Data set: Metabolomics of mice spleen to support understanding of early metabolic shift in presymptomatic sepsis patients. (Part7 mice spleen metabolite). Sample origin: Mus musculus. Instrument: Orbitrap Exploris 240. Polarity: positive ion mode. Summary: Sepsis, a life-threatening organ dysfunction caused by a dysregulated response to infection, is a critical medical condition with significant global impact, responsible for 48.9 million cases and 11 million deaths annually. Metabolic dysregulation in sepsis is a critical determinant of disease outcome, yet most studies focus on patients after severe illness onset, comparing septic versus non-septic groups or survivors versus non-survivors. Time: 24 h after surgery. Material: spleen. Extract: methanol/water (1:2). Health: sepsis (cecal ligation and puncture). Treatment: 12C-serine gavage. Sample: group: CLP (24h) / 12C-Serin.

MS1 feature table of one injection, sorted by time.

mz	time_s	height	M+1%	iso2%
117.959	8	6.9e5	-	-
150.969	8	6.1e5	-	-
132.958	10	1.4e6	-	-
132.958	14	1.9e6	2	-
117.959	15	1.8e6	-	-
150.969	15	1.1e6	-	-
191.972	15	3.7e5	-	-
79.956	15	4.8e5	-	-
104.963	15	3.1e5	-	-
264.873	15	3.0e5	6	-
118.086	20	8.3e5	-	-
159.013	20	7.8e5	-	-
117.959	22	1.4e6	-	-
431.819	22	4.5e5	19	-
132.958	25	7.5e5	-	-
118.086	27	8.5e5	-	-
89.964	28	5.0e5	-	-
118.086	33	8.3e5	-	-
117.959	37	1.5e6	-	-
89.964	37	6.2e5	-	-
118.086	41	8.3e5	-	-
462.825	45	2.8e5	-	-
89.964	46	6.9e5	-	-
135.969	46	4.0e5	2	-
89.964	52	6.5e5	3	-
117.959	53	1.7e6	4	14
112.112	54	1.4e6	9	-
73.969	54	3.9e5	-	-
204.220	55	2.3e6	12	-
449.078	55	1.8e6	22	22
307.144	55	1.6e6	15	15
265.145	55	1.5e6	10	50
293.119	55	1.4e6	-	-
130.142	55	1.2e6	-	-
256.134	55	7.8e5	-	-
302.140	55	7.4e5	-	-
217.239	55	5.2e5	15	-
259.143	55	4.7e5	13	42
85.089	55	3.6e5	-	-
84.044	55	3.1e5	-	-
301.153	55	3.1e5	-	-
295.116	55	4.3e5	-	-
75.092	57	9.5e5	3	-
246.090	57	6.7e5	-	-
147.163	57	6.5e5	6	-
248.090	57	2.9e5	-	-
208.087	58	8.7e5	-	-
160.181	58	8.4e5	8	-
210.085	58	4.6e5	8	-
118.086	59	7.4e5	-	-
237.673	59	3.1e5	19	-
75.092	59	7.0e5	4	-
101.008	61	2.2e6	3	14
86.993	61	2.1e6	12	16
216.951	61	1.5e6	11	14
218.984	61	1.5e6	26	26
132.998	61	1.2e6	2	22
130.965	61	1.2e6	-	-
105.003	61	1.1e6	14	16
234.961	61	9.6e5	14	16
232.999	61	7.7e5	28	24
114.988	61	6.7e5	11	88
68.982	61	5.9e5	10	11
102.970	61	5.5e5	-	-
275.208	61	4.5e5	11	-
148.976	61	4.4e5	-	-
248.900	61	4.3e5	-	-
147.014	61	4.3e5	12	5
120.020	61	4.0e5	-	-
249.949	61	3.4e5	18	23
86.009	61	3.2e5	-	-
214.918	61	3.1e5	-	-
133.035	61	3.1e5	-	-
151.009	61	3.0e5	-	-
117.959	61	1.6e6	-	-
232.923	61	3.8e5	18	21
73.969	62	3.9e5	-	-
284.172	63	5.3e5	-	-
627.201	63	4.8e5	-	-
148.116	64	6.5e5	-	-
298.187	65	1.5e6	14	-
276.871	65	8.5e5	-	-
90.977	65	6.3e5	-	-
164.930	65	5.0e5	-	-
226.951	65	3.6e5	-	-
131.090	65	2.8e5	-	-
185.069	65	2.5e6	6	-
180.904	65	2.2e6	-	-
174.896	65	1.7e6	-	-
158.922	65	7.6e5	-	-
198.876	65	6.0e5	-	-
272.101	65	4.8e5	-	-
142.948	65	4.3e5	-	-
320.975	65	3.9e5	-	-
336.949	65	3.7e5	-	-
84.911	65	2.9e5	-	-
112.896	66	2.2e6	-	-
179.982	66	9.6e5	-	-
298.993	66	9.3e5	-	-
164.008	66	7.9e5	-	-
341.170	66	7.0e5	-	-
120.966	66	6.3e5	-	-
283.019	66	5.5e5	-	-
242.090	66	4.9e5	-	-
76.039	67	2.1e6	-	-
261.156	67	1.9e6	-	-
203.053	67	1.8e6	-	-
234.145	67	1.6e6	7	-
204.134	67	1.5e6	9	-
243.026	67	9.7e5	-	-
261.037	67	5.4e5	-	-
109.028	67	5.1e5	-	-
129.102	67	4.8e5	-	-
230.161	67	4.7e5	-	-
98.984	67	2.8e5	-	-
161.128	67	1.4e6	-	-
198.097	67	1.4e6	-	-
170.092	67	1.3e6	-	-
88.039	68	2.0e6	-	-
108.011	68	1.5e6	-	-
86.096	68	1.3e6	-	-
148.004	68	1.3e6	-	-
116.034	68	1.2e6	-	-
163.978	68	1.1e6	-	-
87.055	68	1.0e6	-	-
74.024	68	7.5e5	-	-
196.968	68	5.8e5	-	-
539.021	68	5.0e5	-	-
127.021	68	3.4e5	-	-
157.074	68	3.4e5	-	-
95.060	68	3.3e5	-	-
262.140	69	2.6e6	10	-
222.029	69	2.6e6	4	-
113.000	69	2.1e6	-	-
193.082	69	1.0e6	-	-
206.055	69	9.3e5	-	-
125.000	69	8.1e5	-	-
309.088	69	4.1e5	-	-
216.063	69	2.7e6	-	-
220.093	69	2.0e6	-	-
262.176	69	8.7e5	-	-
358.210	69	6.1e5	-	-
198.053	69	5.9e5	-	-
401.216	69	5.7e5	-	-
283.998	69	4.5e5	-	-
399.129	69	3.2e5	-	-
110.027	70	5.3e5	-	-
203.066	70	4.5e5	-	-
327.040	70	2.9e5	-	-
262.151	71	1.8e6	-	-
163.071	71	1.3e6	-	-
189.980	71	3.3e5	-	-
257.125	71	2.7e6	-	-
250.122	71	2.0e6	-	-
289.162	71	7.2e5	-	-
148.097	71	6.6e5	-	-
248.088	71	4.8e5	-	-
101.071	71	4.5e5	-	-
209.103	71	4.3e5	-	-
326.108	71	4.0e5	-	-
290.087	71	2.8e5	-	-
102.055	72	2.3e6	-	-
203.223	72	2.2e6	-	-
221.077	72	1.4e6	-	-
358.185	72	1.2e6	-	-
159.076	72	4.6e5	-	-
129.139	72	2.9e5	-	-
116.071	73	1.6e6	-	-
158.092	73	1.6e6	-	-
176.116	73	1.3e6	-	-
247.058	73	8.7e5	-	-
204.098	73	8.7e5	-	-
157.108	73	6.7e5	-	-
76.076	73	5.6e5	-	-
441.176	73	4.7e5	-	-
157.170	73	2.4e6	9	-
280.092	73	2.3e6	9	-
202.078	73	1.9e6	15	-
191.066	73	1.3e6	-	-
192.123	73	9.1e5	11	-
283.110	73	8.9e5	-	-
284.135	73	8.2e5	-	-
124.087	73	6.9e5	-	-
203.086	73	6.2e5	-	-
125.001	73	6.2e5	-	-
247.985	73	6.0e5	-	-
533.258	73	5.6e5	-	-
153.092	73	3.6e5	-	-
173.056	73	2.9e5	-	-
154.134	73	2.9e5	-	-
358.035	73	2.8e5	-	-
198.124	74	1.7e6	-	-
198.097	74	1.2e6	-	-
332.193	74	8.4e5	-	-
180.087	74	7.8e5	-	-
270.120	74	6.3e5	-	-
166.114	74	4.1e5	-	-
207.098	74	1.8e6	11	-
117.959	74	1.3e6	4	-
104.071	74	7.8e5	-	-
160.097	74	5.6e5	-	-
234.108	75	1.4e6	10	-
290.146	75	5.9e5	-	-
180.105	75	4.8e5	-	-
144.102	76	1.7e6	8	-
249.072	76	1.2e6	9	-
122.027	76	8.4e5	-	-
85.028	76	3.4e5	-	-
90.091	76	2.8e5	-	-
289.162	77	1.4e6	-	-
120.102	77	5.7e5	-	-
244.093	77	4.1e5	-	-
145.050	77	3.0e5	-	-
205.082	77	9.9e5	-	-
203.053	77	8.9e5	-	-
303.178	77	8.1e5	-	-
285.119	77	6.1e5	-	-
219.027	77	4.1e5	-	-
217.082	78	6.5e5	-	-
176.103	78	6.0e5	-	-
363.235	78	8.1e5	-	-
244.166	78	7.0e5	14	-
241.129	78	6.7e5	-	-
166.053	78	4.3e5	-	-
189.087	78	4.2e5	-	-
262.103	79	8.4e5	14	-
173.042	79	6.9e5	-	-
318.202	79	5.3e5	-	-
247.153	79	4.7e5	-	-
168.087	79	3.3e5	-	-
146.081	79	2.9e5	-	-
198.089	80	2.5e6	5	-
204.098	80	1.1e6	7	-
186.087	80	9.0e5	9	-
187.071	80	7.4e5	-	-
187.037	80	2.6e6	-	-
113.000	80	2.5e6	-	-
204.087	80	2.2e6	9	-
201.087	80	1.2e6	-	-
222.097	80	1.1e6	-	-
235.092	80	1.1e6	-	-
244.079	80	1.0e6	-	-
186.076	80	1.0e6	9	-
159.076	80	9.9e5	6	-
260.053	80	9.6e5	-	-
240.095	80	5.7e5	-	-
256.069	80	5.4e5	-	-
138.055	80	4.9e5	-	-
168.066	80	3.7e5	-	-
370.074	81	6.2e5	-	-
87.044	82	1.8e6	-	-
290.146	83	1.2e6	-	-
86.060	83	7.3e5	-	-
89.964	83	5.1e5	-	-
73.969	83	3.6e5	-	-
69.137	83	1.1e6	-	-
69.045	83	9.8e5	-	-
172.167	83	8.2e5	-	-
173.092	83	7.2e5	-	-
111.148	83	5.2e5	-	-
120.065	83	4.3e5	-	-
191.103	84	1.3e6	-	-
102.091	84	9.1e5	-	-
85.028	84	6.3e5	-	-
88.076	84	6.1e5	-	-
257.124	84	5.9e5	-	-
163.110	84	5.3e5	-	-
188.176	85	2.6e6	9	-
245.077	85	1.4e6	12	-
263.087	85	1.3e6	10	-
117.959	85	1.5e6	-	-
132.102	85	6.8e5	-	-
147.076	85	6.8e5	-	-
289.187	86	1.9e6	-	-
177.087	86	1.4e6	-	-
114.091	86	1.0e6	-	-
247.042	86	6.0e5	-	-
390.210	86	3.2e5	-	-
237.054	86	3.1e5	-	-
70.065	87	1.4e6	-	-
391.182	87	9.1e5	-	-
205.082	87	1.9e6	8	-
278.128	87	1.7e6	-	-
221.113	87	1.2e6	-	-
382.182	87	8.0e5	12	-
230.113	87	4.0e5	-	-
203.103	87	3.0e5	-	-
231.097	87	2.9e5	-	-
337.161	88	1.7e6	13	-
222.097	88	1.0e6	10	-
71.069	88	8.0e5	-	-
162.076	88	6.5e5	-	-
186.076	88	6.1e5	11	-
276.155	88	4.2e5	-	-
183.074	88	4.1e5	-	-
104.107	89	1.1e6	-	-
244.079	89	6.3e5	-	-
215.995	89	6.0e5	-	-
276.119	89	5.0e5	-	-
262.103	89	3.4e5	-	-
102.055	89	3.3e5	-	-
204.087	89	1.3e6	9	-
187.071	90	4.8e5	-	-
138.055	91	5.9e5	-	-
247.042	91	3.5e5	-	-
447.068	91	6.4e5	-	-
224.113	92	5.7e5	-	-
169.058	92	3.0e5	-	-
489.115	93	2.3e6	-	-
263.146	93	1.9e6	-	-
102.055	93	1.9e6	4	-
187.071	93	1.7e6	7	-
205.082	93	1.1e6	9	-
133.074	93	9.1e5	-	-
129.102	93	6.3e5	-	-
87.055	93	6.0e5	-	-
130.086	93	5.9e5	-	-
375.224	93	5.7e5	-	-
162.956	93	5.5e5	-	-
262.103	93	5.3e5	-	-
201.632	93	5.1e5	-	-
235.092	93	4.9e5	-	-
144.102	93	4.9e5	-	-
278.128	93	4.9e5	-	-
248.124	93	4.8e5	-	-
130.050	93	4.8e5	-	-
248.160	93	4.5e5	-	-
134.027	93	4.4e5	-	-
221.113	93	4.3e5	-	-
194.048	93	4.2e5	-	-
172.108	93	4.2e5	-	-
190.132	93	3.9e5	-	-
367.260	93	3.8e5	-	-
161.092	93	2.7e6	6	-
244.165	93	2.7e6	-	-
227.114	93	2.0e6	-	-
200.103	93	1.7e6	8	-
276.192	93	1.5e6	-	-
272.172	93	8.0e5	-	-
250.086	93	6.5e5	-	-
377.203	93	5.6e5	-	-
173.092	93	4.9e5	-	-
259.093	93	3.8e5	-	-
74.060	93	3.7e5	-	-
275.171	93	3.6e5	-	-
333.188	93	3.3e5	-	-
88.039	93	3.3e5	-	-
374.113	93	3.1e5	-	-
244.129	94	1.2e6	9	-
260.197	94	8.5e5	16	-
237.135	94	6.6e5	11	-
156.077	94	5.7e5	-	-
73.969	94	3.2e5	-	-
215.016	95	7.3e5	7	-
193.064	95	5.7e5	8	-
126.022	95	5.4e5	-	-
168.032	95	3.8e5	-	-
290.171	96	2.9e5	-	-
186.106	97	1.9e6	9	5
118.086	97	1.0e6	-	-
232.091	97	9.5e5	11	-
283.169	97	5.1e5	29	-
74.096	97	2.9e5	-	-
277.103	97	2.5e6	11	-
259.092	97	1.9e6	10	-
84.044	98	1.0e6	4	-
116.107	99	6.0e5	-	-
217.118	99	1.4e6	10	2
118.086	99	1.0e6	-	-
288.228	100	2.2e6	15	1
217.068	100	7.1e5	7	-
163.060	100	5.1e5	-	-
260.172	102	1.2e6	9	-
275.171	102	5.9e5	10	-
188.115	102	3.2e5	14	-
74.096	102	1.3e6	7	-
118.086	102	1.0e6	-	-
89.964	102	5.5e5	-	-
377.214	102	3.1e5	15	-
69.045	104	4.0e5	-	-
141.066	104	3.7e5	7	-
117.959	105	1.7e6	-	-
127.073	105	3.2e5	-	-
104.107	105	3.2e5	-	-
80.049	105	7.9e5	-	-
302.067	105	6.9e5	-	-
204.147	105	6.2e5	-	-
73.969	105	3.4e5	-	-
201.645	105	2.8e5	16	-
90.055	106	7.1e5	-	-
69.045	107	4.1e5	-	-
169.058	107	3.4e5	-	-
147.076	107	2.7e6	5	1
117.959	107	1.4e6	-	-
133.061	107	3.0e5	-	-
72.080	108	1.6e6	-	-
173.092	108	5.9e5	-	-
250.809	108	4.6e5	40	-
399.144	109	9.9e5	17	-
402.669	109	5.6e5	37	-
